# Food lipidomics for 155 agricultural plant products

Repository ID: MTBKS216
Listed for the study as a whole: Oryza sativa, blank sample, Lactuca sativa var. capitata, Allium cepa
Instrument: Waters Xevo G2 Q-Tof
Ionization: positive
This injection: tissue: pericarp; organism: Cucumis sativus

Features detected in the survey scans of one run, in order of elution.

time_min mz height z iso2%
10.82 713.475 3.9e2 1 -
10.82 1020.911 1.2e3 - -
10.82 710.477 5.3e2 1 100
10.82 536.448 4.0e2 - -
10.82 151.121 4.0e2 - -
10.82 717.455 3.8e2 1 -
10.82 279.154 3.5e2 - -
10.83 1007.904 4.3e2 - -
10.83 158.155 3.5e2 - -
10.83 756.558 4.7e2 - -
10.83 894.565 3.9e2 - -
10.84 714.506 7.4e2 - -
10.84 301.210 5.6e2 - -
10.84 125.105 5.2e2 - -
10.84 691.511 4.3e2 - -
10.84 872.575 4.0e2 - -
10.85 713.507 4.1e2 - -
10.85 758.576 5.8e2 - -
10.86 392.281 1.1e3 - -
10.86 156.138 4.2e2 - -
10.86 689.501 8.8e2 - -
10.86 139.119 6.6e2 - -
10.86 872.583 6.4e2 1 -
10.86 151.116 3.6e2 - -
10.87 125.108 6.1e2 - -
10.87 207.159 5.1e2 - -
10.87 177.057 4.4e2 - -
10.87 338.340 4.0e2 - -
10.87 147.931 1.3e3 - -
10.87 712.495 8.0e2 - -
10.88 171.150 7.3e2 - -
10.88 409.378 4.1e2 - -
10.88 1070.738 4.0e2 - -
10.89 137.106 6.1e2 - -
10.89 758.544 4.0e2 - -
10.89 279.153 4.6e2 - -
10.90 183.148 9.2e2 - -
10.90 409.385 4.8e2 1 -
10.90 111.089 4.6e2 - -
10.90 713.482 3.6e2 - -
10.91 427.379 6.9e2 - -
10.92 170.151 3.7e2 - -
10.92 149.025 8.3e2 - -
10.92 279.160 7.3e2 - -
10.92 139.124 5.8e2 - -
10.93 871.575 7.2e2 - -
10.93 142.126 3.8e2 - -
10.93 195.128 4.7e2 - -
10.93 142.122 4.2e2 - -
10.93 710.473 5.8e2 - -
10.93 758.562 4.0e2 - -
10.94 756.559 3.6e2 - -
10.94 893.553 4.1e2 - -
10.96 690.502 1.0e3 - -
10.96 988.924 4.6e2 - -
10.96 872.568 5.3e2 - -
10.96 156.135 5.2e2 - -
10.96 199.169 3.7e2 - -
10.96 716.535 3.6e2 - -
10.97 714.521 6.0e2 - -
10.97 392.290 5.1e2 - -
10.97 167.032 4.6e2 - -
10.97 693.451 6.4e2 1 -
10.98 147.935 9.5e2 - -
10.98 155.118 7.6e2 - -
10.98 691.513 6.5e2 - -
10.98 428.371 5.4e2 - -
10.99 188.958 1.2e3 - -
10.99 895.562 5.3e2 - -
10.99 338.342 4.2e2 - -
10.99 139.121 8.0e2 - -
10.99 715.508 3.5e2 - -
11.00 129.101 7.2e2 - -
11.00 914.877 6.0e2 - -
11.00 689.493 4.6e2 - -
11.00 715.440 4.1e2 - -
11.00 170.152 3.8e2 - -
11.00 125.102 4.9e2 - -
11.00 915.866 5.6e2 - -
11.00 301.220 4.8e2 - -
11.01 139.126 3.8e2 - -
11.01 158.151 3.7e2 - -
11.01 450.360 3.6e2 - -
11.01 170.129 1.4e3 - -
11.02 690.506 1.2e3 - -
11.02 183.147 1.1e3 - -
11.02 710.459 9.2e2 - -
11.02 149.933 7.2e2 - -
11.03 871.554 5.7e2 - -
11.03 673.470 3.8e2 - -
11.04 893.534 4.5e2 1 -
11.04 142.122 4.5e2 - -
11.04 688.489 1.2e3 - -
11.05 695.456 4.2e2 - -
11.05 693.445 3.7e2 - -
11.05 715.497 7.0e2 - -
11.05 713.499 5.5e2 - -
11.05 689.502 4.0e2 - -
11.06 207.159 5.6e2 - -
11.06 689.511 4.6e2 - -
11.07 871.572 1.1e3 - -
11.07 712.485 8.1e2 - -
11.07 758.578 4.4e2 - -
11.07 301.214 6.4e2 - -
11.07 149.930 1.2e3 - -
11.07 171.149 6.6e2 - -
11.08 149.020 8.0e2 - -
11.08 114.090 9.1e2 - -
11.08 207.157 6.1e2 - -
11.08 710.462 5.2e2 - -
11.09 151.122 7.4e2 1 -
11.09 137.107 5.4e2 - -
11.09 893.552 4.4e2 - -
11.10 714.499 7.6e2 - -
11.11 142.125 5.7e2 - -
11.12 689.487 5.3e2 - -
11.12 450.358 6.5e2 - -
11.12 392.285 5.5e2 - -
11.13 711.476 3.5e2 - -
11.13 671.467 5.2e2 - -
11.14 872.573 6.6e2 - -
11.14 301.213 3.8e2 - -
11.14 198.162 3.6e2 - -
11.15 188.960 1.1e3 - -
11.15 199.174 3.6e2 - -
11.16 690.501 1.1e3 - -
11.16 147.932 1.0e3 - -
11.16 155.119 6.6e2 - -
11.16 894.543 4.5e2 - -
11.16 149.932 9.9e2 - -
11.16 719.463 3.6e2 - -
11.16 125.111 5.7e2 - -
11.17 207.160 4.5e2 - -
11.18 436.349 7.8e2 - -
11.18 693.445 4.5e2 - -
11.18 689.490 4.0e2 - -
11.19 695.478 5.4e2 - -
11.19 716.511 3.8e2 - -
11.19 209.081 3.7e2 - -
11.19 689.502 5.8e2 - -
11.19 170.152 3.8e2 - -
11.20 690.507 1.0e3 - -
11.20 188.961 9.8e2 - -
11.20 710.473 4.6e2 - -
11.20 427.375 5.6e2 - -
11.20 758.571 3.9e2 - -
11.21 199.171 4.1e2 - -
11.21 690.497 1.0e3 - -
11.22 139.123 4.8e2 - -
11.22 279.084 4.0e2 - -
11.23 151.122 7.7e2 - -
11.23 872.584 5.1e2 - -
11.23 695.456 4.8e2 - -
11.24 894.550 4.7e2 - -
11.24 129.106 3.7e2 - -
11.24 207.161 5.7e2 - -
11.24 156.137 5.5e2 - -
11.24 155.110 4.2e2 - -
11.25 940.907 7.5e2 1 -
11.25 710.459 4.7e2 - -
11.25 125.105 7.4e2 - -
11.25 158.156 4.7e2 - -
11.26 147.932 1.2e3 - -
11.26 114.092 8.0e2 - -
11.26 139.126 4.3e2 - -
11.27 871.571 7.9e2 - -
11.27 199.172 4.4e2 - -
11.27 170.155 4.0e2 - -
11.27 137.104 3.5e2 - -
11.27 427.376 8.9e2 - -
11.27 139.122 5.1e2 - -
11.28 156.141 4.4e2 - -
11.28 450.352 3.6e2 - -
11.29 712.486 8.4e2 - -
11.29 427.367 7.2e2 - -
11.30 982.950 5.0e2 - -
11.30 695.467 4.5e2 - -
11.31 413.257 4.4e2 - -
11.31 207.159 4.2e2 - -
11.32 688.492 1.2e3 - -
11.32 171.146 7.1e2 - -
11.32 671.462 3.5e2 - -
11.33 427.380 5.3e2 - -
11.33 199.175 3.9e2 - -
11.33 207.162 3.7e2 - -
11.34 715.517 4.6e2 1 -
11.34 695.458 4.6e2 - -
11.34 1006.888 8.5e2 1 -
11.34 693.460 4.4e2 - -
11.34 1006.934 6.9e2 - -
11.34 199.169 5.3e2 - -
11.34 195.136 4.1e2 - -
11.35 167.035 4.6e2 - -
11.35 1048.928 3.9e2 - -
11.35 392.286 6.0e2 - -
11.35 695.478 4.1e2 - -
11.35 1049.897 3.5e2 - -
11.36 188.958 1.1e3 - -
11.36 1006.900 7.3e2 - -
11.37 714.509 7.6e2 - -
11.37 713.500 4.1e2 - -
11.37 125.106 8.1e2 - -
11.37 695.464 5.5e2 - -
11.37 717.452 4.0e2 - -
11.38 149.024 9.4e2 - -
11.38 1007.917 7.8e2 - -
11.38 125.110 4.7e2 - -
11.39 338.344 4.2e2 - -
11.39 710.477 7.3e2 1 -
11.39 301.216 5.4e2 - -
11.39 207.157 5.3e2 - -
11.40 712.493 8.4e2 - -
11.40 151.122 6.7e2 - -
11.40 190.955 7.2e2 - -
11.40 427.383 4.3e2 - -
11.41 118.086 4.2e2 - -
11.41 156.140 3.8e2 - -
11.41 158.150 6.4e2 - -
11.41 142.125 6.1e2 - -
11.41 1007.898 5.1e2 - -
11.42 756.534 3.9e2 - -
11.43 690.498 8.6e2 - -
11.43 171.145 4.9e2 - -
11.43 871.592 4.7e2 - -
11.43 689.504 4.5e2 - -
11.43 151.124 7.0e2 1 -
11.43 1196.147 3.6e2 - -
11.44 688.489 9.4e2 - -
11.44 893.550 4.2e2 - -
11.44 209.085 3.5e2 - -
11.44 190.959 1.0e3 - -
11.44 279.159 7.9e2 - -
11.44 217.105 3.8e2 - -
11.45 125.111 3.7e2 - -
11.47 894.551 3.6e2 - -
11.48 693.444 5.3e2 - -
11.48 155.114 4.6e2 - -
11.49 907.535 3.7e2 - -
11.49 165.140 3.4e2 - -
11.50 1195.126 6.7e2 1 47
11.50 436.338 4.4e2 - -
11.50 690.509 9.5e2 - -
11.50 199.173 4.4e2 - -
11.51 1196.146 6.0e2 - -
11.51 716.507 3.7e2 - -
11.51 710.502 3.7e2 - -
11.52 693.442 3.9e2 - -
11.53 688.495 1.0e3 - -
11.53 111.092 1.0e3 - -
11.53 427.375 7.1e2 - -
11.54 139.124 6.9e2 - -
11.54 301.218 5.1e2 - -
11.54 450.357 4.9e2 - -
11.54 691.517 3.7e2 1 -
11.54 170.129 1.2e3 - -
11.54 167.032 4.1e2 - -
11.55 875.020 5.0e2 - -
11.55 695.448 4.0e2 - -
11.56 714.502 6.8e2 - -
11.56 876.054 6.0e2 - -
11.56 207.154 8.2e2 - -
11.56 872.562 6.4e2 - -
11.56 171.147 6.1e2 - -
11.56 338.342 3.8e2 - -
11.56 893.564 3.8e2 - -
11.57 712.487 1.2e3 1 -
11.57 410.380 5.1e2 - -
11.57 219.171 4.0e2 - -
11.57 691.492 3.6e2 - -
11.57 128.107 1.1e3 - -
11.57 409.383 1.1e3 - -
11.57 149.021 9.2e2 - -
11.57 871.570 5.9e2 - -
11.57 392.284 5.7e2 - -
11.57 139.120 5.1e2 - -
11.57 693.441 4.5e2 - -
11.58 893.539 4.4e2 - -
11.58 696.479 3.6e2 - -
11.58 876.033 4.6e2 2 -
11.58 955.920 4.5e2 - -
11.59 710.476 6.3e2 - -
11.59 714.495 5.9e2 - -
11.59 410.391 4.9e2 - -
11.59 190.948 3.9e2 - -
11.60 875.525 6.9e2 - -
11.61 689.496 7.7e2 - -
11.61 167.037 3.4e2 - -
11.61 190.958 1.3e3 - -
11.63 111.086 7.0e2 - -
11.63 151.123 5.8e2 - -
11.63 715.497 5.4e2 - -
11.63 114.086 4.8e2 - -
11.64 155.117 9.2e2 - -
11.64 129.105 6.1e2 - -
11.64 279.158 5.0e2 - -
11.64 219.173 4.7e2 - -
11.65 129.101 7.3e2 - -
11.65 714.508 7.1e2 - -
11.65 712.496 8.0e2 - -
11.65 690.495 6.7e2 - -
11.65 427.370 5.0e2 - -
11.65 450.365 4.1e2 - -
11.65 137.106 3.8e2 - -
11.66 871.591 5.5e2 - -
11.66 872.561 5.0e2 - -
11.66 142.124 4.7e2 - -
11.66 689.510 3.9e2 - -
11.67 171.150 7.0e2 - -
11.67 151.122 6.1e2 - -
11.67 428.384 5.8e2 - -
11.67 128.107 1.0e3 - -
11.67 156.141 3.8e2 - -
11.68 129.103 7.3e2 - -
11.68 710.466 5.9e2 - -
11.68 137.100 5.0e2 - -
11.68 207.159 4.7e2 - -
11.68 695.450 4.1e2 - -
11.68 139.112 4.0e2 - -
11.68 118.086 3.8e2 - -
11.69 690.507 8.5e2 - -
11.69 171.146 5.8e2 - -
11.69 199.171 5.2e2 - -
11.69 165.135 4.1e2 - -
11.69 279.161 3.6e2 - -
11.70 712.477 6.2e2 - -
11.71 427.375 5.8e2 - -
11.71 756.566 4.1e2 - -
11.71 450.359 4.0e2 - -
11.71 151.125 6.0e2 - -
11.71 419.318 3.8e2 - -
11.72 714.489 5.0e2 - -
11.72 691.490 3.7e2 - -
11.72 717.448 4.4e2 - -
11.72 671.456 3.5e2 - -
11.73 695.470 6.4e2 - -
11.73 142.121 5.2e2 - -
11.73 251.184 4.9e2 - -
11.73 872.571 4.7e2 - -
11.73 693.454 5.2e2 - -
11.74 691.522 4.3e2 - -
11.75 689.487 5.4e2 - -
11.75 156.138 4.3e2 - -
11.76 712.476 7.5e2 - -
11.76 714.486 5.7e2 - -
11.76 338.336 5.1e2 - -
11.76 711.459 4.0e2 - -
11.76 871.566 7.4e2 - -
11.76 171.151 6.3e2 - -
11.76 427.384 6.1e2 - -
11.76 279.164 3.8e2 - -
11.77 151.122 5.7e2 - -
11.77 207.154 5.7e2 - -
11.77 158.157 5.7e2 - -
11.77 756.544 3.6e2 - -
11.77 695.469 4.6e2 - -
11.77 239.152 4.2e2 - -
11.78 125.108 8.8e2 - -
11.78 712.498 8.5e2 - -
11.78 155.120 6.5e2 - -
11.78 427.373 5.5e2 - -
11.78 392.293 4.8e2 - -
11.78 301.217 4.7e2 - -
11.78 893.542 4.2e2 - -
11.78 188.958 1.1e3 - -
11.78 690.486 6.5e2 - -
11.78 167.035 4.9e2 - -
11.79 129.102 6.7e2 - -
11.79 198.155 4.3e2 - -
11.79 155.112 3.5e2 - -
11.80 871.582 3.7e2 - -
11.80 158.153 5.5e2 - -
11.81 712.490 8.6e2 1 -
11.82 128.108 9.7e2 - -
11.82 301.223 7.5e2 - -
11.82 427.374 6.2e2 - -
11.82 142.120 5.7e2 - -
11.82 450.354 5.0e2 - -
11.82 689.488 4.4e2 - -
11.82 893.524 4.9e2 1 -
11.84 207.164 4.5e2 - -
11.84 871.564 4.8e2 - -
11.84 137.105 4.1e2 - -
11.85 279.160 4.8e2 - -
11.85 371.311 4.7e2 - -
11.86 149.023 8.7e2 - -
11.86 207.159 4.1e2 - -
11.86 713.494 3.5e2 - -
11.87 671.454 3.7e2 - -
11.87 688.491 1.2e3 - -
11.87 347.246 6.9e2 - -
11.87 155.121 6.8e2 - -
11.87 199.166 4.9e2 - -
11.87 301.218 3.9e2 - -
11.87 710.472 4.9e2 - -
11.88 714.490 6.0e2 - -
11.88 199.173 3.5e2 - -
11.88 427.382 8.2e2 1 -
11.88 142.124 6.1e2 - -
11.88 158.154 4.7e2 - -
11.88 695.455 3.9e2 - -
